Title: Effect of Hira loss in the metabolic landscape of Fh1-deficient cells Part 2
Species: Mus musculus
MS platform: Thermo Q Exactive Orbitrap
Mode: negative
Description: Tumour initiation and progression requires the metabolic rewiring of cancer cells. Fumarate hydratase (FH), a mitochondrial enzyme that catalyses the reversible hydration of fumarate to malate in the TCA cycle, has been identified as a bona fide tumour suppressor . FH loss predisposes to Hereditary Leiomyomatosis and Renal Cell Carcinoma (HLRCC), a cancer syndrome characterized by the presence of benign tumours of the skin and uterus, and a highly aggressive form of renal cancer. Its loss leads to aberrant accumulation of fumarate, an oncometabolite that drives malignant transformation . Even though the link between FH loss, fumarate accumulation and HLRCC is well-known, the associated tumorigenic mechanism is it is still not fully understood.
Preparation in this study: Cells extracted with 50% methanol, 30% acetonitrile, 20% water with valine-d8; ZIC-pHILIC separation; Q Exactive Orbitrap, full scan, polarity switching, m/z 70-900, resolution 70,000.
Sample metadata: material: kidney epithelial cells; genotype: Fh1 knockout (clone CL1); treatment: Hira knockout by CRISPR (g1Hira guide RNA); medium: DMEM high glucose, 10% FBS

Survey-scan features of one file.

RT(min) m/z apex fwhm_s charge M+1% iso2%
17.63 436.845 2.5e5 6 - - -
17.63 146.966 1.9e5 5 - - -
17.63 120.972 1.1e5 98 - - -
17.63 304.901 9.3e4 9 - - -
17.65 143.916 6.2e5 5 - - -
17.65 99.926 2.1e5 5 - - -
17.65 376.865 1.8e5 6 - - -
17.65 396.862 1.3e5 5 - - -
17.65 458.827 1.1e5 6 - - -
17.65 670.756 1.1e5 5 - - -
17.67 102.064 4.0e5 15 - - -
17.67 100.041 1.5e5 323 - - -
17.67 641.776 1.3e5 4 - - -
17.67 588.794 1.2e5 5 - - -
17.67 555.808 1.0e5 5 - - -
17.67 449.844 9.7e4 8 - - -
17.67 482.830 9.7e4 6 - - -
17.69 85.030 4.4e5 24 - - -
17.69 127.015 2.7e5 335 - - -
17.72 96.988 8.5e5 4 - - -
17.72 146.013 1.0e5 204 - - -
17.78 349.390 2.1e5 6 - - -
17.78 166.963 2.0e5 6 - - -
17.78 118.952 1.9e5 24 - - -
17.80 138.020 8.1e5 48 - - -
17.80 354.925 3.2e5 15 - - -
17.80 188.924 2.3e5 18 - - -
17.80 100.990 2.0e5 11 - - -
17.82 580.313 7.0e5 13 - - -
17.82 180.926 5.9e5 16 - - -
17.82 228.958 5.5e5 18 - - -
17.82 188.949 5.0e5 16 - - -
17.82 162.981 4.7e5 14 - - -
17.82 100.983 4.1e5 19 - - -
17.82 162.940 4.1e5 14 - - -
17.82 294.955 2.7e5 10 - - -
17.82 100.976 1.6e5 19 - - -
17.82 122.982 1.4e5 9 - - -
17.82 376.865 1.3e5 6 - - -
17.82 163.994 1.2e5 8 - - -
